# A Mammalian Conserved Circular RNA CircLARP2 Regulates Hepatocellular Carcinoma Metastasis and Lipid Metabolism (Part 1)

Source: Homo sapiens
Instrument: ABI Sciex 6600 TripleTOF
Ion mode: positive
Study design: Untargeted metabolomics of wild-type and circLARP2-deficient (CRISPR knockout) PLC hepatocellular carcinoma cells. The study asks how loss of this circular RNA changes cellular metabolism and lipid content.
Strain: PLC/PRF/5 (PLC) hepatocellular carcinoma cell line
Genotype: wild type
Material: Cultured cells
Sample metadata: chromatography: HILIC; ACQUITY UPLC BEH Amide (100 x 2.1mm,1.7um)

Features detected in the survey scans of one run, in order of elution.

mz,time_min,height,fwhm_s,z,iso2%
948.9323,18.23,6.9e6,5,1,-
859.7487,18.23,2.9e6,4,1,-
1690.5786,18.23,2.7e6,4,1,-
1742.6145,18.23,2.2e6,4,1,-
1686.6259,18.23,2.0e6,3,-,-
923.9184,18.23,1.9e6,4,-,-
922.9140,18.23,1.9e6,6,-,-
707.5957,18.23,1.5e6,4,-,-
831.6974,18.25,7.8e6,6,1,20
928.8684,18.25,1.9e6,12,-,-
809.7151,18.25,1.5e6,3,-,-
741.6503,18.25,1.5e6,4,-,-
826.7419,18.26,2.2e7,5,1,23
621.5588,18.26,1.6e7,6,1,-
595.5437,18.26,5.1e6,4,1,-
695.5744,18.26,2.8e6,6,1,-
899.7820,18.26,2.1e6,3,1,-
710.6792,18.26,1.9e6,3,-,-
617.5504,18.26,1.8e6,11,-,-
713.6428,18.27,9.4e6,6,1,-
1071.0032,18.27,9.0e6,4,1,28
715.6606,18.27,6.8e6,6,1,-
1056.9872,18.27,5.6e6,5,1,-
647.5736,18.27,5.3e6,5,1,-
943.8855,18.27,4.2e6,16,-,-
969.8897,18.27,3.8e6,4,1,-
673.5888,18.27,3.4e6,7,-,-
1040.9554,18.28,9.4e6,7,1,-
1007.8392,18.28,7.8e6,6,1,30
1044.9864,18.28,7.1e6,5,1,36
1017.8809,18.28,6.8e6,7,1,24
1030.9698,18.28,6.1e6,8,1,-
994.9137,18.28,2.2e6,5,1,-
861.8249,18.28,1.8e6,7,-,-
1023.8061,18.28,1.6e6,5,-,-
1033.8441,18.28,1.6e6,6,1,-
981.8228,18.29,8.4e6,6,1,32
634.5841,18.29,7.1e6,12,-,-
904.8715,18.29,6.9e6,7,1,-
660.5996,18.29,6.8e6,10,-,-
1039.9433,18.29,4.9e6,10,-,-
631.6008,18.29,4.7e6,6,1,-
577.5542,18.29,3.2e6,7,-,-
930.8887,18.29,2.8e6,6,1,-
878.8524,18.31,1.3e7,7,1,29
1018.9685,18.31,3.7e6,7,1,-
1005.9557,18.31,1.8e6,7,-,-
635.5967,18.32,2.0e7,5,1,10
605.5857,18.32,1.8e7,7,1,13
607.5649,18.32,1.0e7,7,1,-
906.8867,18.32,6.0e6,7,1,-
913.8182,18.32,5.8e6,5,1,-
576.5058,18.32,4.8e6,8,-,-
1024.9045,18.32,3.8e6,7,1,-
550.4903,18.32,3.7e6,7,-,-
955.8072,18.32,3.7e6,5,1,34
725.6217,18.32,2.5e6,5,1,-
932.8990,18.32,2.3e6,3,-,-
909.8226,18.32,2.2e6,6,1,-
994.9169,18.32,2.1e6,9,-,-
579.5702,18.34,1.3e7,8,1,11
883.8077,18.34,6.7e6,5,1,-
852.8362,18.34,4.2e6,7,1,19
685.6120,18.34,3.1e6,11,1,-
674.5929,18.34,1.5e6,8,-,-
659.5962,18.35,1.3e7,12,-,-
998.8882,18.35,3.2e6,6,1,-
857.7916,18.35,2.9e6,7,1,-
1050.9206,18.35,1.7e6,5,1,-
969.9028,18.35,1.6e6,4,-,-
633.5807,18.36,1.7e7,12,-,-
1028.9549,18.36,1.1e7,5,1,-
1038.9404,18.36,6.4e6,10,-,-
942.8832,18.36,5.8e6,22,-,-
1090.9718,18.36,3.9e6,5,1,39
591.5341,18.36,3.5e6,9,1,-
635.5744,18.36,3.5e6,4,1,-
921.8218,18.36,3.4e6,5,1,-
565.5178,18.36,1.9e6,6,-,-
701.6434,18.37,9.9e6,5,1,22
1005.8813,18.37,7.5e6,5,1,23
1026.9430,18.37,5.9e6,6,1,-
1064.9556,18.37,3.5e6,9,1,-
771.6405,18.37,2.0e6,5,1,-
779.7453,18.37,2.0e6,5,-,-
1212.9873,18.37,1.9e6,5,1,42
1021.8552,18.37,1.6e6,3,-,-
995.8387,18.37,1.4e6,6,-,-
1457.3734,18.38,2.2e7,4,1,59
1483.3887,18.38,5.5e6,4,1,61
1488.3437,18.38,2.2e6,3,1,56
671.5750,18.38,1.9e6,5,1,-
761.6428,18.38,1.8e6,4,-,-
1020.9277,18.38,1.6e6,5,1,-
979.8652,18.39,1.0e7,6,1,23
257.2259,18.39,7.7e6,5,1,-
1462.3272,18.39,6.8e6,5,1,55
1102.0288,18.39,4.4e6,5,1,38
273.2572,18.39,4.1e6,5,1,-
233.2259,18.39,3.4e6,5,-,-
1018.9157,18.39,3.1e6,4,-,-
733.6854,18.39,2.7e6,7,1,-
313.2882,18.39,2.4e6,5,-,-
970.9155,18.39,2.0e6,18,-,-
285.2571,18.39,1.5e6,6,-,-
996.8407,18.39,1.4e6,3,-,-
255.2101,18.39,1.4e6,5,-,-
645.6168,18.40,2.2e7,5,1,-
1076.0134,18.40,1.2e7,5,1,33
675.6282,18.40,1.2e7,5,1,13
1436.3118,18.40,1.0e7,4,1,62
243.2104,18.40,8.2e6,5,1,-
922.8737,18.40,7.3e6,4,1,21
287.2728,18.40,6.7e6,5,1,-
215.1791,18.40,6.0e6,5,1,-
259.2416,18.40,5.6e6,4,1,-
229.1947,18.40,4.5e6,5,1,-
201.1635,18.40,3.4e6,6,1,-
589.5181,18.40,3.3e6,5,1,-
247.2416,18.40,3.3e6,3,-,-
203.1791,18.40,3.1e6,6,-,-
219.2103,18.40,2.8e6,5,-,-
217.1947,18.40,2.6e6,6,-,-
671.6322,18.40,2.4e6,4,1,-
261.2573,18.40,2.3e6,4,-,-
673.6469,18.40,2.2e6,4,1,-
245.2260,18.40,2.1e6,6,-,-
299.2728,18.40,1.8e6,5,-,-
205.1946,18.40,1.5e6,5,-,-
1415.3341,18.40,1.5e6,4,1,-
1283.0655,18.40,1.4e6,4,1,55
881.7544,18.40,1.3e6,18,-,-
563.5389,18.42,2.2e7,5,1,-
537.5233,18.42,1.6e7,6,1,-
944.8993,18.42,1.2e7,6,1,-
923.8379,18.42,1.1e7,4,1,21
946.9135,18.42,1.1e7,6,1,-
776.7266,18.42,1.0e7,4,1,29
781.6819,18.42,8.3e6,4,1,13
647.6313,18.42,7.5e6,6,1,-
901.8564,18.42,5.2e6,5,1,19
735.6276,18.42,3.0e6,5,1,-
745.6253,18.42,2.5e6,5,-,-
535.5076,18.42,2.3e6,6,-,-
913.7970,18.42,2.0e6,5,1,-
707.6688,18.42,1.7e6,4,1,-
973.9340,18.42,1.6e6,5,-,-
897.8226,18.43,2.2e7,4,1,21
1405.3417,18.43,9.1e6,4,1,54
875.8409,18.43,6.8e6,4,1,28
1410.2971,18.43,3.0e6,4,1,70
802.7415,18.43,2.0e6,4,1,-
807.6971,18.43,1.8e6,3,-,-
1655.5334,18.43,1.6e6,4,1,65
698.6795,18.43,1.6e6,3,-,-
875.7876,18.43,1.4e6,59,-,-
866.8518,18.44,1.9e7,5,1,21
953.8272,18.44,1.1e7,4,1,-
828.7579,18.44,1.0e7,5,1,23
871.8072,18.44,8.0e6,5,1,17
367.3352,18.44,7.2e6,7,1,-
833.7123,18.44,4.1e6,5,1,33
1085.0208,18.44,2.9e6,6,1,-
849.8256,18.44,2.8e6,5,1,-
677.6183,18.44,2.0e6,5,1,-
703.6334,18.44,1.5e6,3,-,-
1035.8704,18.45,4.9e6,5,1,35
1099.0353,18.45,3.0e6,6,1,39
1040.9559,18.47,1.7e7,6,1,-
922.8553,18.47,1.6e7,4,1,-
927.8118,18.47,5.6e6,6,1,27
675.6034,18.47,3.2e6,4,1,-
1069.9890,18.47,2.5e6,5,-,-
256.2631,18.47,2.0e6,211,-,-
1045.9118,18.47,1.8e6,5,-,-
741.6742,18.47,1.4e6,6,-,-
1073.0183,18.48,6.8e6,5,1,30
859.7292,18.48,6.7e6,6,1,20
1059.0022,18.48,5.5e6,7,1,-
383.3663,18.48,2.6e6,6,1,-
419.3149,18.48,1.7e6,189,-,-
737.6433,18.48,1.6e6,6,-,-
1009.8543,18.49,8.2e6,7,1,28
1066.9723,18.49,2.1e6,11,1,-
1022.9464,18.49,1.8e6,6,-,-
647.4579,18.49,1.6e6,91,-,-
381.3507,18.49,1.6e6,5,1,-
983.8385,18.51,5.9e6,5,1,30
1047.0003,18.51,4.9e6,5,1,-
1032.9831,18.51,3.9e6,8,1,23
932.9009,18.51,3.5e6,5,1,-
971.9177,18.51,2.1e6,13,-,-
941.8499,18.52,5.7e6,5,1,23
633.6166,18.52,5.3e6,6,1,-
906.8850,18.52,4.0e6,6,1,-
743.6652,18.52,3.6e6,5,1,-
1241.0197,18.52,3.2e6,5,1,36
934.9175,18.52,1.9e6,5,1,-
1052.9430,18.52,1.7e6,10,1,-
738.7107,18.52,1.5e6,5,-,-
880.8687,18.52,1.4e6,6,1,-
607.6010,18.54,3.3e6,6,1,-
911.8390,18.54,2.6e6,5,1,-
1028.9569,18.56,1.2e7,6,1,79
1056.9866,18.56,3.0e6,5,1,-
1033.9133,18.56,2.0e6,5,1,-
1054.9737,18.57,1.6e6,6,1,-
923.8372,18.57,1.6e6,4,1,-
951.8689,18.59,6.3e6,4,1,26
1007.8966,18.59,6.3e6,5,1,26
974.9467,18.59,5.7e6,5,1,-
972.9309,18.59,5.0e6,5,1,-
981.8801,18.59,4.8e6,5,1,22
591.5340,18.59,1.9e6,7,1,-
946.9149,18.60,1.9e7,6,1,-
673.6483,18.60,1.1e7,5,1,-
563.5390,18.60,8.6e6,6,1,-
950.9075,18.60,7.9e6,5,1,24
703.6599,18.60,7.0e6,5,1,13
677.6448,18.60,3.1e6,4,1,-
929.8876,18.60,2.3e6,5,1,-
635.5965,18.60,2.0e6,13,-,-
1539.4534,18.60,1.7e6,3,1,91
783.6976,18.62,2.0e7,5,1,16
925.8540,18.62,8.6e6,5,1,21
675.6624,18.62,4.5e6,6,1,-
1518.3896,18.62,3.6e6,5,1,65
1286.0061,18.62,2.2e6,8,1,58
1020.9307,18.62,1.6e6,3,-,-
799.6724,18.62,1.4e6,5,1,-
1513.4365,18.63,1.3e7,5,1,76
537.5236,18.63,8.9e6,6,1,7
565.5549,18.63,6.1e6,6,1,-
593.5857,18.63,3.8e6,5,-,-
773.6563,18.63,3.2e6,6,1,-
1130.0598,18.63,3.0e6,5,1,48
903.8725,18.63,2.9e6,6,1,25
1309.0797,18.63,2.5e6,6,1,44
1264.0242,18.63,2.2e6,5,1,41
806.7733,18.63,2.1e6,6,1,-
761.7167,18.63,2.0e6,6,1,-
895.6798,18.63,1.7e6,5,1,-
592.5736,18.63,1.7e6,6,-,-
899.8379,18.63,1.6e6,6,1,-
535.5080,18.63,1.6e6,6,1,-
1365.1443,18.63,1.5e6,6,1,59
285.2571,18.63,1.4e6,6,-,-
1281.0507,18.64,2.1e7,6,1,51
1104.0442,18.64,2.1e7,6,1,38
649.5907,18.64,2.0e7,6,1,-
677.6202,18.64,1.2e7,5,1,12
257.2259,18.64,1.1e7,6,1,-
243.2104,18.64,1.0e7,6,1,-
1492.3733,18.64,9.7e6,6,1,89
287.2728,18.64,7.8e6,6,1,-
215.1791,18.64,7.4e6,6,1,-
894.8833,18.64,6.5e6,6,1,23
273.2571,18.64,5.4e6,6,1,-
367.3353,18.64,4.8e6,7,1,-
743.6904,18.64,4.8e6,6,1,-
735.7002,18.64,4.7e6,5,1,45
1068.9873,18.64,4.6e6,8,1,-
229.1947,18.64,4.5e6,6,1,-
247.2415,18.64,4.4e6,6,-,-
233.2260,18.64,4.4e6,6,1,-
203.1792,18.64,4.1e6,6,1,-
1047.9283,18.64,4.0e6,6,1,-
219.2103,18.64,3.5e6,6,1,-
245.2260,18.64,2.9e6,6,-,-
1470.3919,18.64,2.8e6,6,1,62
261.2573,18.64,2.3e6,5,-,-
299.2727,18.64,1.8e6,6,-,-
327.3041,18.64,1.6e6,6,-,-
255.2103,18.64,1.4e6,6,-,-
259.2416,18.65,7.0e6,6,1,-
1071.0017,18.65,5.2e6,7,-,-
201.1635,18.65,4.1e6,6,1,-
313.2882,18.65,3.3e6,6,1,-
205.1947,18.65,1.9e6,6,-,-
695.5754,18.65,1.5e6,6,1,25
207.2104,18.65,1.4e6,5,-,-
950.8875,18.66,8.7e6,4,1,-
217.1948,18.66,3.5e6,7,-,-
621.5597,18.66,2.4e6,6,-,-
1050.9753,18.66,1.8e6,6,-,-
1461.4050,18.68,1.4e7,4,1,60
651.6055,18.68,1.1e7,5,1,11
623.5753,18.68,9.3e6,5,1,-
856.7889,18.68,6.0e6,5,1,23
631.5652,18.68,4.8e6,8,1,-
861.7435,18.68,2.5e6,5,1,-
955.8438,18.68,2.2e6,5,1,-
691.6587,18.69,2.1e7,4,1,14
1021.9123,18.69,1.9e7,5,1,19
995.8964,18.69,1.9e7,4,1,29
605.5495,18.69,1.0e7,7,1,-
690.6465,18.69,6.9e6,8,-,-
661.6483,18.69,4.8e6,5,1,-
1076.0379,18.69,3.8e6,5,1,-
1101.0502,18.69,3.7e6,6,1,26
1075.0345,18.69,3.5e6,5,-,-
1011.8696,18.69,3.3e6,5,1,27
1466.3591,18.69,3.3e6,4,1,61
1037.8855,18.69,3.0e6,6,1,36
1061.0181,18.69,2.7e6,5,1,-
664.6313,18.69,2.5e6,14,1,-
960.9359,18.69,1.9e6,5,1,-
1087.0335,18.69,1.9e6,8,1,33
1435.3900,18.69,1.9e6,4,1,64
998.9494,18.69,1.8e6,6,1,-
731.6656,18.69,1.7e6,4,1,-
726.7113,18.69,1.6e6,4,-,-
924.8726,18.69,1.4e6,6,-,-
727.7135,18.69,1.4e6,3,-,-
383.3666,18.71,1.4e7,5,1,-
882.8044,18.71,8.5e6,4,1,23
969.8808,18.71,5.0e6,4,1,-
934.9168,18.71,3.7e6,5,1,26
1501.4354,18.71,2.8e6,5,1,79
887.7599,18.71,2.7e6,5,1,-
301.2885,18.71,2.2e6,5,-,-
1056.9887,18.72,3.8e6,6,1,64
635.6325,18.72,2.3e6,6,1,-
1475.4215,18.72,1.5e6,6,1,-
890.8901,18.72,1.4e6,6,1,-
771.6973,18.74,1.2e7,5,1,18
1030.9718,18.74,1.1e7,7,1,41
381.3509,18.74,4.7e6,7,1,-
797.7109,18.74,2.2e6,5,1,-
766.7422,18.75,4.2e6,6,1,19
1000.9633,18.75,2.0e6,7,1,-
1521.4111,18.75,2.0e6,4,1,-
1035.9269,18.75,1.5e6,6,1,-
1004.9548,18.77,1.1e7,6,1,31
974.9462,18.77,1.0e7,6,1,-
701.6793,18.77,5.2e6,5,1,-
979.9008,18.77,3.4e6,6,1,29
1002.9797,18.77,3.0e6,6,1,-
978.9381,18.77,2.9e6,5,1,20
1009.9121,18.77,1.6e6,4,1,19
675.6639,18.79,1.8e7,6,1,16
948.9304,18.79,1.6e7,5,1,35
953.8855,18.79,7.2e6,5,1,24
565.5548,18.79,2.9e6,6,-,-
564.5424,18.79,2.7e6,8,-,-
931.9042,18.79,1.8e6,5,1,-
1071.0035,18.81,1.2e7,7,1,51
537.5234,18.81,7.0e6,7,1,7
927.8698,18.81,3.4e6,5,1,19
1263.1859,18.81,2.8e6,5,1,43
1099.0331,18.81,2.2e6,6,1,-
1097.0194,18.81,1.8e6,7,1,-
649.6482,18.82,1.4e7,6,1,13
922.9147,18.82,6.8e6,6,1,22
649.5911,18.84,7.4e6,6,1,-
1049.9437,18.84,3.1e6,6,1,29
705.6519,18.84,2.6e6,5,1,-
621.5598,18.84,2.0e6,6,1,-
806.7733,18.84,1.5e6,6,1,-
1132.0756,18.86,1.1e7,5,1,39
1548.4355,18.86,7.7e6,5,1,72
623.5752,18.86,4.1e6,6,1,10
808.7892,18.86,4.1e6,6,1,21
1023.9277,18.86,3.6e6,5,1,33
719.6890,18.86,3.3e6,5,1,-
745.7060,18.86,2.9e6,5,1,19
763.7311,18.86,2.8e6,5,1,13
801.6872,18.86,2.5e6,6,1,23
978.9191,18.86,2.1e6,5,-,-
992.9557,18.87,9.8e6,6,1,27
962.9503,18.87,1.9e6,8,1,-
689.6795,18.87,1.6e6,6,1,-
1517.4670,18.89,2.1e7,4,1,64
257.2259,18.89,4.5e6,7,1,-
287.2727,18.89,4.0e6,8,1,-
1522.4192,18.89,3.9e6,6,1,76
215.1791,18.89,3.8e6,8,1,-
229.1946,18.89,2.5e6,8,1,-
203.1791,18.89,2.3e6,7,-,-
233.2259,18.89,2.2e6,6,1,-
201.1634,18.89,1.9e6,7,-,-
217.1947,18.89,1.8e6,8,1,-
1491.4515,18.91,1.9e7,5,1,68
754.7422,18.91,8.2e6,5,1,16
243.2103,18.91,5.5e6,7,1,-
259.2416,18.91,3.3e6,7,1,-
1059.0026,18.91,2.5e6,6,1,-
273.2571,18.91,2.4e6,8,1,-
247.2415,18.91,2.1e6,8,-,-
1474.4251,18.91,2.0e6,5,1,70
737.6929,18.91,1.9e6,5,1,-
663.6641,18.91,1.7e6,7,1,-
219.2103,18.91,1.6e6,8,-,-
1107.0624,18.91,1.6e6,4,-,-
313.2881,18.91,1.6e6,8,1,-
1106.0603,18.91,1.3e6,4,-,-
383.3665,18.92,1.7e7,5,1,5
759.6970,18.92,6.7e6,5,1,19
1496.4051,18.92,5.6e6,5,1,70
1531.4831,18.92,3.2e6,5,1,70
